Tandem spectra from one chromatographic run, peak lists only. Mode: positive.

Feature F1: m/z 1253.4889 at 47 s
186.074(23)
189.086(13)
204.086(100)
274.092(62)
292.103(45)
306.165(40)
495.181(42)
509.243(22)
657.232(17)
800.337(16)

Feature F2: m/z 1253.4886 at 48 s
186.076(37)
204.086(100)
274.091(68)
292.102(58)
306.166(45)
366.139(17)
495.182(56)
509.242(23)
657.234(18)
800.339(26)

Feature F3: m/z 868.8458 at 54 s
167.034(18)
204.088(26)
217.118(23)
274.091(100)
275.094(18)
292.102(34)
555.237(16)
573.251(21)
603.298(20)
789.362(30)

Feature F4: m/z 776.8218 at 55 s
126.053(20)
138.054(19)
197.044(27)
204.087(30)
274.091(100)
275.095(18)
292.101(24)
498.258(17)
516.263(18)
605.313(20)

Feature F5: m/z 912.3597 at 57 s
167.034(20)
197.043(19)
204.087(16)
274.092(100)
275.096(13)
292.101(27)
603.293(13)
642.272(16)
660.280(28)
876.391(28)

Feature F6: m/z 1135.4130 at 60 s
138.055(22)
167.035(14)
168.065(35)
186.076(20)
204.086(100)
274.091(89)
275.095(19)
292.102(57)
366.139(64)
657.228(12)

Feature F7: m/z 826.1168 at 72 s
186.078(5)
188.070(44)
189.076(13)
204.087(8)
205.095(12)
274.091(7)
540.007(6)
622.027(100)
623.034(23)

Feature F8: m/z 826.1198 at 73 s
138.056(7)
146.059(8)
188.070(41)
189.075(10)
204.083(5)
205.096(22)
621.917(6)
622.027(100)
623.035(25)
624.036(6)

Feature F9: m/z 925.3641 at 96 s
204.086(44)
274.090(33)
279.115(15)
292.103(19)
306.165(18)
307.111(35)
324.137(100)
325.139(21)
368.126(30)
534.276(46)

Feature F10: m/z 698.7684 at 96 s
121.029(13)
167.033(23)
179.033(14)
197.044(27)
204.085(23)
274.092(100)
292.102(15)
316.133(14)
324.137(13)
449.204(15)

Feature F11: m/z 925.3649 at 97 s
174.057(24)
191.086(24)
204.086(55)
274.093(54)
306.166(23)
307.111(38)
324.137(100)
325.138(23)
368.126(39)
534.276(53)

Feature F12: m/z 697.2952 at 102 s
167.034(29)
186.076(17)
197.044(30)
204.086(25)
247.111(23)
256.081(16)
274.092(100)
292.102(32)
316.132(19)
449.206(18)

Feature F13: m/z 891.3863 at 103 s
126.054(30)
138.054(34)
144.066(16)
168.065(19)
186.076(66)
204.086(100)
366.139(41)
472.240(49)
473.242(17)
759.387(35)

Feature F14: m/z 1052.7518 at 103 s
126.054(23)
167.034(20)
168.065(19)
186.077(24)
204.087(49)
256.083(16)
274.092(100)
275.095(13)
292.103(40)
366.138(18)

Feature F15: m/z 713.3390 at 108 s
121.027(25)
126.054(32)
167.034(34)
186.075(34)
197.044(29)
204.086(36)
211.143(27)
274.092(100)
292.103(23)
656.360(45)

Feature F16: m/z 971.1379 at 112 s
106.064(27)
160.042(19)
164.053(6)
174.055(14)
192.048(21)
333.089(4)
350.116(27)
351.118(5)
622.028(100)
623.031(12)

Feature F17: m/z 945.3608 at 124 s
160.043(100)
161.045(8)
162.040(4)
191.081(12)
350.115(39)
351.119(7)
462.266(22)
463.270(6)
480.276(7)
498.285(6)

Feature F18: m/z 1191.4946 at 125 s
462.267(100)
463.270(29)
478.262(11)
480.277(69)
481.280(20)
498.287(57)
499.291(19)
516.297(14)
1013.577(13)
1031.586(12)

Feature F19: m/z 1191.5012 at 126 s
337.252(11)
462.267(100)
463.269(33)
480.277(74)
481.280(27)
498.288(63)
499.290(20)
516.297(15)
1013.578(14)
1031.588(15)

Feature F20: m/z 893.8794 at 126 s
319.240(5)
337.252(22)
338.255(6)
462.267(100)
463.269(29)
464.267(7)
480.277(43)
481.280(11)
498.286(27)
499.289(8)

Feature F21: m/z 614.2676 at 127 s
126.021(10)
208.064(12)
227.143(11)
319.241(12)
337.251(41)
338.255(13)
462.266(100)
463.268(35)
464.265(9)
480.276(17)

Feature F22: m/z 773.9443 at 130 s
126.022(44)
337.252(21)
338.256(6)
355.262(19)
462.266(49)
463.268(15)
480.277(100)
481.280(26)
482.277(8)
498.286(11)

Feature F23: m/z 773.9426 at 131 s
126.021(54)
337.251(27)
355.262(20)
462.266(66)
463.270(19)
480.277(100)
481.279(34)
482.277(12)
496.271(11)
498.285(14)

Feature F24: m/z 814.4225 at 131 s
126.021(21)
301.114(18)
337.252(30)
462.265(100)
463.269(34)
478.260(14)
480.276(76)
481.282(35)
496.272(15)
498.284(22)

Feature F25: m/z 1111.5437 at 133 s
337.253(17)
462.265(100)
463.268(43)
464.270(10)
478.264(17)
480.275(65)
481.280(27)
496.273(21)
498.286(44)
516.299(12)

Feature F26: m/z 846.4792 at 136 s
267.174(12)
319.242(6)
337.251(26)
338.254(6)
462.265(100)
463.269(28)
464.270(10)
480.276(32)
481.277(7)
498.287(13)

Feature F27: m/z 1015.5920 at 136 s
337.251(22)
338.256(8)
462.266(100)
463.268(31)
464.267(13)
480.276(46)
481.279(18)
498.285(23)
499.290(10)
516.295(8)

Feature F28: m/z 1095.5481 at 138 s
337.251(17)
462.267(100)
463.268(35)
464.272(18)
480.276(58)
481.278(21)
498.285(45)
499.290(11)
516.296(22)
1015.589(7)

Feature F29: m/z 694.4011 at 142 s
157.098(9)
185.091(10)
215.138(100)
216.140(9)
231.110(12)
248.140(9)
276.131(16)
302.170(21)
372.197(15)
559.327(10)

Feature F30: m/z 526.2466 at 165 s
121.098(11)
126.022(23)
151.077(13)
154.064(11)
169.086(11)
182.055(18)
197.081(100)
198.086(14)
231.103(13)
235.098(13)

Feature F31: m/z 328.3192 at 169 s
110.069(10)
170.133(8)
170.156(12)
181.000(12)
186.222(15)
188.162(21)
217.061(9)
222.110(8)
257.059(8)
328.320(100)

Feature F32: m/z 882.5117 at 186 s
104.106(32)
184.073(66)
285.247(8)
370.296(5)
437.193(9)
450.296(8)
451.301(5)
468.307(100)
469.309(29)
470.312(14)

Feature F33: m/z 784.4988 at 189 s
85.028(4)
184.072(12)
311.222(9)
370.294(100)
371.298(22)

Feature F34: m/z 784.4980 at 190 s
85.028(8)
146.981(14)
184.073(41)
312.228(6)
370.294(100)
371.297(17)
372.305(9)
438.232(6)
468.306(7)
599.517(5)

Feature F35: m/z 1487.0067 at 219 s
104.107(9)
184.074(11)
496.340(100)
497.342(27)
498.344(6)
991.671(42)
992.674(24)
993.677(6)

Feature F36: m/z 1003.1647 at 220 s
104.107(44)
184.072(45)
459.247(25)
496.339(100)
497.344(23)
508.339(9)
510.358(11)
518.322(62)
519.323(18)
991.664(15)

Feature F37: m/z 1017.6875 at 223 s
104.107(21)
184.073(100)
459.246(15)
496.339(57)
497.342(13)
518.321(34)
519.325(18)
522.354(40)
523.358(11)
1017.685(14)

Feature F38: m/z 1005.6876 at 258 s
104.107(33)
184.050(13)
184.073(41)
185.077(8)
488.270(7)
506.358(7)
524.370(100)
525.370(38)
526.377(13)
546.350(8)

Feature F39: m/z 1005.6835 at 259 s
104.105(26)
184.073(43)
185.069(9)
506.359(11)
521.243(8)
524.370(100)
525.371(29)
526.378(9)
546.347(15)
751.416(6)

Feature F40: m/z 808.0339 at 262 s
104.106(41)
105.110(8)
146.982(10)
184.073(100)
185.079(8)
487.278(60)
488.281(11)
489.274(9)
546.354(60)
547.358(18)

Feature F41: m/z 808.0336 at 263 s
104.107(43)
146.982(8)
184.073(100)
185.077(12)
487.277(35)
488.282(18)
546.350(42)
547.353(21)
623.486(5)
749.507(10)

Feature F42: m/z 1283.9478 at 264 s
104.104(6)
184.073(100)
185.076(8)
506.359(7)
524.371(38)
525.373(7)
546.351(13)
760.585(23)
761.578(10)
1283.939(13)

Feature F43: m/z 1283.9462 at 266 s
184.073(100)
487.283(15)
524.369(50)
525.379(12)
546.353(12)
547.346(13)
760.587(41)
761.564(16)
782.555(12)
1283.939(19)

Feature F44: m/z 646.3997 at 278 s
165.090(4)
199.021(14)
469.364(100)
470.366(40)
471.369(6)
646.399(10)

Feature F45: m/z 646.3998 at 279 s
199.020(10)
469.363(100)
470.367(43)
471.370(8)
646.398(9)

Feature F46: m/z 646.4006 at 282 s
166.093(6)
181.010(7)
184.072(6)
199.020(8)
469.364(100)
470.368(21)
471.371(6)
628.392(6)
646.399(9)

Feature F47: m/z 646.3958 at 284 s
107.085(5)
119.090(5)
181.015(6)
184.071(17)
199.020(18)
317.191(5)
451.360(6)
469.364(100)
470.365(38)
471.369(6)

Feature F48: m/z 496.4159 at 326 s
64.926(8)
104.089(7)
104.107(15)
124.997(9)
125.135(8)
141.072(8)
155.007(7)
184.074(100)
239.157(7)
413.718(7)

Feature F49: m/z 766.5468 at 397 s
146.959(5)
146.981(17)
184.073(100)
185.076(28)
186.077(18)
561.510(5)
585.491(4)
627.527(6)
709.484(5)
709.504(4)

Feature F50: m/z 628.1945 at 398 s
223.064(65)
225.043(83)
267.001(23)
285.007(43)
299.064(93)
303.017(34)
355.068(100)
356.072(39)
357.067(40)
359.030(40)

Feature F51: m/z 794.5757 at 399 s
124.997(7)
146.982(21)
184.073(100)
185.076(15)
186.078(7)
224.112(8)
264.270(7)
398.319(7)
577.505(7)
737.510(9)

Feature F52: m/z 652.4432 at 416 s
184.073(11)
218.154(100)
219.156(27)
264.270(16)
282.277(9)
417.934(10)
435.300(74)
436.301(42)
437.301(13)
647.297(8)

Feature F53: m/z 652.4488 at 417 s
176.111(6)
185.079(6)
218.153(100)
219.156(21)
220.158(12)
264.270(7)
265.291(7)
282.277(7)
435.300(98)
436.298(17)

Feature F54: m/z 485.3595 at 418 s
133.087(6)
137.042(6)
170.188(6)
184.073(7)
326.249(5)
441.394(6)
457.243(7)
483.341(7)
485.359(100)

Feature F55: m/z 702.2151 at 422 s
167.055(21)
184.074(62)
223.064(34)
225.044(28)
285.012(21)
299.061(54)
355.069(100)
356.070(34)
357.067(32)
359.029(36)

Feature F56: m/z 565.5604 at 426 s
82.061(10)
252.263(11)
264.267(100)
265.271(14)
282.277(22)
292.300(14)
300.280(12)
310.310(45)
311.317(21)
327.334(16)

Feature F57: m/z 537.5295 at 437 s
138.133(12)
264.269(55)
265.268(14)
281.296(24)
282.226(18)
282.279(100)
283.283(38)
284.295(13)
299.306(26)
497.280(17)

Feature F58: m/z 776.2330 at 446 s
184.074(23)
223.065(43)
285.010(24)
299.062(69)
341.019(22)
355.069(100)
356.069(23)
359.028(52)
371.101(31)
373.079(21)

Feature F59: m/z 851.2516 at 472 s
146.982(31)
223.064(40)
299.060(49)
303.022(51)
355.070(100)
356.072(20)
359.026(31)
371.100(29)
373.084(20)
445.111(23)

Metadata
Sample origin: Mus musculus
Instrument: impact
This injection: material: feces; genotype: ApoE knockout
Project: ApoE-Knockout Mice Hypoxia Antibiotics
